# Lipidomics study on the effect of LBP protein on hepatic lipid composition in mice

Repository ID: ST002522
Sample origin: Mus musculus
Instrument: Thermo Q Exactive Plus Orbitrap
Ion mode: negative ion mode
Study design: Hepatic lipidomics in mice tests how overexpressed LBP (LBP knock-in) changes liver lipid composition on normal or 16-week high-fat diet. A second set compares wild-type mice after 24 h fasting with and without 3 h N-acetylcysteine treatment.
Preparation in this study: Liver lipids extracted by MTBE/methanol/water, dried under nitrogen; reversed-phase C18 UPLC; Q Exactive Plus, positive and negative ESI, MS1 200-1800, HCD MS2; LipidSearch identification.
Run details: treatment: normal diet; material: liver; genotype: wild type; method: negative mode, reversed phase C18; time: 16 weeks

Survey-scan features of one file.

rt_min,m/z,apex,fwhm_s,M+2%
10.77,267.1418,6.1e4,26,-
10.77,1623.1291,5.3e4,5,-
10.77,283.2257,4.3e4,8,-
10.77,296.2292,3.8e4,11,-
10.79,818.5285,2.8e5,7,-
10.79,1014.4825,2.6e5,8,-
10.79,868.4810,1.6e5,7,42
10.79,1024.4377,1.3e5,7,-
10.79,601.5133,1.1e5,7,-
10.79,954.5614,8.5e4,7,-
10.79,1438.8720,8.4e4,5,-
10.79,663.4297,8.1e4,15,-
10.79,581.5234,7.9e4,11,-
10.79,1092.4261,6.7e4,5,-
10.79,870.5442,6.7e4,15,-
10.79,962.4695,6.5e4,15,-
10.79,954.5022,5.7e4,5,-
10.79,316.0342,5.4e4,51,-
10.79,506.3324,5.4e4,54,-
10.79,257.2103,4.7e4,136,-
10.79,746.4835,4.6e4,36,-
10.79,299.2206,3.8e4,16,-
10.81,574.4936,2.2e5,7,-
10.81,832.5593,1.6e5,7,-
10.81,912.5898,1.3e5,8,-
10.81,936.5904,1.3e5,7,-
10.81,1261.8072,1.2e5,7,-
10.81,1082.4689,8.6e4,7,-
10.81,980.5779,6.0e4,6,-
10.81,271.1534,4.6e4,29,-
10.83,939.6249,7.4e4,37,-
10.83,334.8953,4.7e4,31,-
10.86,858.5753,2.2e5,7,-
10.86,926.5623,1.3e5,7,-
10.86,440.8861,1.0e5,31,-
10.86,1251.7875,7.9e4,6,-
10.86,372.8993,7.6e4,105,-
10.86,922.5745,4.9e4,26,-
10.86,840.5685,3.9e4,6,-
10.88,1235.7929,1.7e5,6,-
10.88,994.5530,6.6e4,6,-
10.88,576.8604,6.3e4,26,-
10.88,384.8725,4.1e4,24,-
10.88,672.8556,3.8e4,10,-
10.90,1099.2666,1.2e5,6,83
10.90,223.0265,7.3e4,6,-
10.90,316.8726,5.8e4,33,-
10.90,452.8452,5.5e4,28,-
10.90,624.8652,5.1e4,24,-
10.90,444.8883,4.8e4,26,-
10.90,724.8690,4.5e4,22,-
10.90,540.8180,4.5e4,21,-
10.90,520.8330,4.5e4,25,-
10.90,940.5454,4.2e4,8,-
10.93,520.9068,3.5e5,28,-
10.93,446.9030,3.4e5,28,-
10.93,530.8625,1.8e5,28,-
10.93,320.8841,1.3e5,33,-
10.93,456.8584,1.1e5,33,-
10.93,656.8816,1.0e5,25,-
10.93,504.8620,1.0e5,26,-
10.93,322.9019,9.3e4,32,-
10.93,536.8807,9.3e4,26,-
10.93,288.9345,8.8e4,112,-
10.93,592.8333,8.7e4,26,-
10.93,308.9140,7.3e4,28,-
10.93,556.8777,6.4e4,24,-
10.93,640.8376,5.7e4,22,-
10.93,507.8728,5.0e4,27,-
10.93,410.8620,5.0e4,28,-
10.93,566.8999,4.4e4,19,-
10.93,873.5604,4.2e4,19,-
10.93,411.8786,4.0e4,25,-
10.93,370.8840,3.7e4,26,-
10.95,514.8899,3.1e5,26,-
10.95,840.6087,2.8e5,7,-
10.95,848.5379,2.4e5,7,-
10.95,462.8754,2.4e5,29,-
10.95,306.9171,1.8e5,31,-
10.95,582.8776,1.7e5,28,-
10.95,598.8504,1.3e5,28,-
10.95,374.9041,1.3e5,28,-
10.95,238.9299,1.1e5,31,-
10.95,468.8936,1.0e5,28,-
10.95,844.5424,1.0e5,15,-
10.95,916.5249,9.9e4,6,-
10.95,650.8645,9.2e4,26,-
10.95,666.8373,7.9e4,26,-
10.95,604.8688,6.1e4,26,-
10.95,734.8250,5.2e4,21,-
10.95,644.8473,5.1e4,14,-
10.95,660.8205,5.1e4,25,-
10.95,472.8304,5.0e4,26,-
10.95,395.8911,4.7e4,29,-
10.95,386.8568,4.6e4,26,-
10.95,458.8770,4.6e4,26,-
10.95,692.8520,4.0e4,22,-
10.95,420.9035,4.0e4,22,-
10.95,424.9085,3.9e4,26,-
10.97,752.5561,2.4e5,6,-
10.97,817.6116,6.3e4,6,-
10.97,376.9011,5.4e4,26,-
10.97,718.8518,4.7e4,24,-
10.97,295.1894,4.6e4,43,-
10.97,314.9304,4.1e4,24,-
10.97,400.8451,3.9e4,25,-
10.97,790.5362,3.8e4,14,-
11.00,928.5255,2.4e5,7,-
11.00,304.9124,1.2e5,42,-
11.00,996.5116,1.1e5,5,-
11.00,1064.4995,7.1e4,5,-
11.00,390.8898,6.6e4,28,-
11.00,488.8903,5.4e4,24,-
11.00,443.8627,5.2e4,25,-
11.00,634.8212,5.1e4,25,-
11.00,316.8849,4.8e4,25,-
11.00,401.9228,4.2e4,26,-
11.00,238.8683,3.8e4,28,-
11.02,980.5775,1.4e5,5,-
11.02,778.5674,1.3e5,10,-
11.02,1048.5645,7.4e4,5,-
11.02,498.8464,5.8e4,26,-
11.02,385.9365,5.4e4,26,-
11.02,886.5517,4.6e4,10,-
11.02,846.5630,3.9e4,7,-
11.04,972.5125,2.5e5,7,-
11.04,950.6054,2.1e5,7,-
11.04,974.6060,1.4e5,5,-
11.04,1040.4993,1.3e5,7,-
11.04,826.5090,9.8e4,7,-
11.04,1018.5930,9.6e4,7,-
11.04,966.4959,7.6e4,5,-
11.04,1108.4852,6.9e4,5,-
11.04,380.7116,6.3e4,26,-
11.04,982.4682,6.2e4,5,-
11.04,940.6273,5.2e4,36,-
11.04,498.9126,5.1e4,29,-
11.04,368.9058,4.0e4,28,-
11.04,403.2614,3.9e4,23,-
11.04,356.9195,3.8e4,26,-
11.07,986.6341,5.3e4,24,-
11.07,249.8060,4.5e4,32,-
11.07,299.2206,4.0e4,17,-
11.09,924.5899,2.0e5,8,-
11.09,865.5767,8.2e4,6,-
11.09,870.6175,5.5e4,6,-
11.09,219.8435,4.9e4,29,-
11.09,254.9373,4.2e4,47,-
11.11,730.5354,1.9e5,8,-
11.11,211.8809,1.8e5,29,-
11.11,1469.8842,1.5e5,8,-
11.11,768.5126,1.4e5,6,-
11.11,1456.8798,8.5e4,6,-
11.11,836.4997,5.7e4,6,-
11.11,798.5228,5.5e4,10,-
11.11,240.9267,4.2e4,28,-
11.11,262.7671,4.0e4,11,-
11.14,886.5133,3.3e5,6,-
11.14,848.5383,3.3e5,7,20
11.14,954.5012,2.0e5,6,-
11.14,916.5247,1.6e5,7,-
11.14,756.5509,1.2e5,8,-
11.14,844.5433,9.5e4,7,-
11.14,808.4997,8.8e4,6,-
11.14,1022.4886,8.4e4,7,-
11.14,880.4958,5.5e4,6,-
11.14,566.8335,5.4e4,26,-
11.14,948.4841,5.3e4,6,-
11.14,404.9266,4.8e4,27,-
11.14,249.9621,4.8e4,24,-
11.14,392.8931,4.1e4,25,-
11.16,276.7973,2.3e5,14,-
11.16,816.6087,1.3e5,7,-
11.16,262.8780,8.6e4,24,-
11.16,1159.7138,8.2e4,8,-
11.16,984.5122,7.5e4,6,-
11.16,572.8497,6.4e4,26,-
11.16,300.9000,6.2e4,26,-
11.16,333.9358,4.7e4,29,-
11.16,252.7760,3.9e4,12,-
11.18,588.8945,2.3e5,28,-
11.18,254.9150,1.6e5,29,-
11.18,435.8911,1.2e5,29,-
11.18,510.8784,1.2e5,26,-
11.18,436.8748,9.8e4,28,-
11.18,578.8659,8.8e4,24,-
11.18,794.5282,7.3e4,6,-
11.18,580.8632,4.3e4,21,-
11.18,512.8752,4.2e4,22,-
11.18,393.8913,4.1e4,36,-
11.18,232.9130,4.0e4,25,-
11.18,279.8548,4.0e4,28,-
11.18,708.8251,3.8e4,24,-
11.21,726.5402,2.3e5,10,-
11.21,442.8914,1.4e5,28,-
11.21,368.8867,1.2e5,29,-
11.21,503.8783,6.4e4,29,-
11.21,396.8898,4.3e4,28,-
11.23,942.5618,3.3e5,7,-
11.23,537.4853,2.9e5,11,-
11.23,1010.5483,1.5e5,7,-
11.23,1078.5361,9.6e4,6,-
11.23,1004.5339,5.0e4,7,-
11.25,1033.6018,1.3e5,6,-
11.25,864.5454,8.8e4,6,-
11.25,218.9805,4.4e4,37,-
11.25,380.2690,3.9e4,39,-
11.27,965.6142,3.0e5,7,-
11.27,1536.8680,1.1e5,6,-
11.27,215.0237,7.7e4,80,-
11.30,702.5405,2.4e5,7,-
11.30,870.6194,1.1e5,6,-
11.30,962.6741,1.1e5,7,-
11.30,201.1478,6.2e4,43,-
11.30,1007.5891,6.0e4,10,-
11.30,228.7968,5.8e4,15,-
11.30,790.5342,3.8e4,8,-
11.32,1030.5481,3.0e5,8,15
11.32,752.5558,2.8e5,7,-
11.32,884.5649,2.7e5,7,40
11.32,1098.5334,1.9e5,11,-
11.32,939.5969,1.5e5,6,-
11.32,1026.5352,1.5e5,11,45
11.32,377.2704,1.4e5,21,-
11.32,1172.5369,1.4e5,12,-
11.32,946.5816,1.1e5,8,-
11.32,833.5122,1.1e5,7,-
11.32,225.1476,1.0e5,10,-
11.32,1014.5715,9.7e4,8,-
11.32,1207.7110,8.1e4,10,-
11.32,1052.5389,7.0e4,10,-
11.32,1019.5350,6.9e4,7,-
11.32,221.1529,5.7e4,11,-
11.32,793.5946,5.1e4,6,-
11.32,271.1534,4.8e4,32,-
11.32,230.0473,4.6e4,48,-
11.32,346.0158,4.5e4,17,-
11.32,262.1360,4.3e4,85,-
11.32,229.1790,3.9e4,61,-
11.34,1104.5508,3.0e5,11,16
11.34,978.5323,2.9e5,8,21
11.34,1620.2067,2.7e5,5,-
11.34,958.5475,2.7e5,10,38
11.34,756.5499,2.6e5,7,-
11.34,1046.5201,2.4e5,8,22
11.34,849.5928,2.1e5,8,-
11.34,916.5641,2.1e5,8,-
11.34,914.5094,2.1e5,8,-
11.34,208.4014,1.9e5,7,-
11.34,772.5832,1.9e5,7,-
11.34,208.1569,1.7e5,7,-
11.34,908.6346,1.5e5,8,-
11.34,1114.5091,1.4e5,10,-
11.34,1688.1940,1.4e5,5,-
11.34,952.5530,1.4e5,7,-
11.34,984.5529,1.4e5,8,-
11.34,974.5309,1.2e5,8,-
11.34,1166.5200,1.2e5,10,-
11.34,1757.1805,9.8e4,5,-
11.34,982.4975,9.7e4,7,-
11.34,361.1609,8.6e4,12,-
11.34,208.4076,8.4e4,7,-
11.34,215.0644,6.3e4,116,-
11.34,1042.5192,6.0e4,8,-
11.34,1234.5071,6.0e4,15,-
11.34,1082.5554,5.9e4,7,-
11.34,275.1481,5.7e4,21,-
11.34,297.2051,5.6e4,51,-
11.34,253.1790,5.5e4,14,-
11.34,1087.5226,5.2e4,7,-
11.34,249.1477,5.2e4,10,-
11.34,1240.5224,5.1e4,10,-
11.34,467.2397,5.0e4,8,-
11.34,299.1843,5.0e4,51,-
11.34,203.0906,4.5e4,33,-
11.34,207.1009,4.5e4,62,-
11.34,257.9371,4.1e4,15,-
11.34,214.9888,4.1e4,15,-
11.34,880.5325,4.0e4,5,-
11.37,862.5530,3.2e5,7,-
11.37,1182.4950,9.7e4,10,-
11.37,1094.5230,8.9e4,11,-
11.37,204.9550,8.0e4,89,-
11.37,225.9582,6.2e4,57,-
11.37,253.1062,5.6e4,17,-
11.37,298.9999,5.4e4,14,-
11.37,239.9476,5.1e4,177,-
11.37,1120.5265,4.8e4,8,-
11.37,271.0054,4.4e4,24,-
11.37,259.1171,4.2e4,18,-
11.37,327.2521,4.0e4,50,-
11.37,390.9034,4.0e4,35,-
11.37,283.1532,3.8e4,10,-
11.39,950.6063,2.4e5,5,-
11.39,1018.5924,1.1e5,5,-
11.39,930.5405,8.0e4,7,-
11.41,991.6303,3.2e5,7,-
11.41,1059.6178,1.5e5,6,-
11.41,836.5370,1.4e5,6,-
11.41,845.6264,7.9e4,7,-
11.41,913.6128,7.2e4,6,-
11.43,398.8523,5.4e4,13,-
11.43,986.6344,4.8e4,39,-
11.46,897.6275,3.0e5,7,-
11.46,1033.6038,8.1e4,7,-
11.48,966.6170,9.1e4,6,-
11.48,618.8472,4.2e4,18,-
11.50,249.9621,3.9e4,55,-
11.53,728.5563,3.3e5,7,-
11.53,884.6349,2.2e5,8,-
11.53,458.8772,6.1e4,19,-
11.53,392.8932,5.3e4,60,-
11.53,952.6218,5.0e4,7,-
11.55,776.5564,3.2e5,7,-
11.55,796.5420,7.6e4,6,-
11.55,681.5080,5.4e4,6,-
11.55,215.0672,5.1e4,18,-
11.55,424.9086,4.5e4,55,-
11.57,994.5938,3.4e5,7,-
11.57,718.5355,2.1e5,7,-
11.57,1062.5802,1.7e5,7,-
11.57,848.5895,9.8e4,7,-
11.57,786.5224,5.8e4,7,-
11.57,1131.5693,5.1e4,5,-
11.57,492.8956,4.3e4,51,-
11.60,600.5101,3.3e5,5,31
11.60,627.5285,1.1e5,5,-
11.60,917.5805,5.0e4,5,-
11.60,296.8884,4.4e4,11,-
11.64,752.5560,1.3e5,8,-
11.67,948.5129,3.1e5,7,-
11.67,771.5700,2.6e5,8,-
11.67,820.5814,1.9e5,7,-
11.67,838.5539,1.5e5,8,-
11.67,802.5094,1.4e5,7,37
11.67,942.4959,1.1e5,7,-
11.67,1084.4871,1.1e5,7,-
11.67,874.5088,8.8e4,7,-
11.67,1010.4843,8.4e4,7,-
11.67,890.4803,7.4e4,6,-
11.67,958.4669,7.2e4,6,-
11.67,829.5274,5.2e4,7,-
11.67,1152.4742,4.8e4,7,-
11.69,1016.5001,1.5e5,7,-
11.69,870.4976,1.2e5,6,-
11.69,908.5449,1.0e5,7,-
11.69,223.0265,9.8e4,6,-
11.69,938.4841,7.2e4,6,-
11.69,1176.2840,6.9e4,6,-
11.69,350.1233,4.7e4,43,-
11.69,1078.4715,4.6e4,6,-
11.69,506.3328,4.0e4,28,-
11.71,930.5413,2.5e5,6,-
11.71,744.4762,2.2e5,7,23
11.71,826.6374,2.1e5,7,-
11.71,662.5698,1.3e5,7,-
11.71,998.5278,1.0e5,6,-
11.71,247.8080,1.0e5,42,-
11.71,652.5406,8.4e4,6,-
11.71,816.6088,8.3e4,6,-
11.71,214.9923,5.3e4,58,-
11.71,514.8168,4.2e4,42,-
11.76,800.6218,2.5e5,7,-
11.76,718.4608,1.7e5,6,-
11.76,882.5297,1.6e5,10,-
11.76,790.5932,1.0e5,6,-
11.78,906.6302,8.4e4,6,-
11.78,908.6356,4.6e4,6,-
11.81,1618.8722,1.8e5,7,42
11.81,826.5566,9.8e4,6,-
11.81,1483.4008,7.6e4,6,-
11.81,885.5456,7.5e4,25,-
11.81,1686.8615,6.3e4,6,-
11.81,834.9141,5.2e4,6,-
11.81,828.5703,5.1e4,10,-
11.81,208.0631,3.9e4,7,-
11.83,852.6525,1.7e5,7,-
11.83,797.5825,6.9e4,13,-
11.83,868.9064,6.1e4,6,-
11.83,934.5591,5.9e4,6,-
11.85,911.6429,2.5e5,7,-
11.85,884.6342,2.1e5,7,-
11.85,979.6307,1.5e5,7,-
11.85,875.6815,1.0e5,8,-
11.85,770.4926,1.0e5,6,-
11.85,688.5849,6.3e4,14,-
11.90,846.6186,2.2e5,7,-
11.90,301.5417,1.2e5,25,-
11.90,849.6666,1.0e5,7,-
11.90,249.8062,4.5e4,50,-
11.90,214.9532,4.4e4,17,-
11.90,248.8854,3.8e4,21,-
11.92,885.6300,2.7e5,10,-
11.92,846.5596,1.6e5,7,-
11.92,953.6159,1.3e5,7,-
11.92,1263.8242,1.1e5,6,-
11.92,803.5741,1.0e5,6,-
11.92,906.5416,6.9e4,6,-
11.92,1021.6028,6.0e4,6,-
11.95,598.8505,1.8e5,57,-
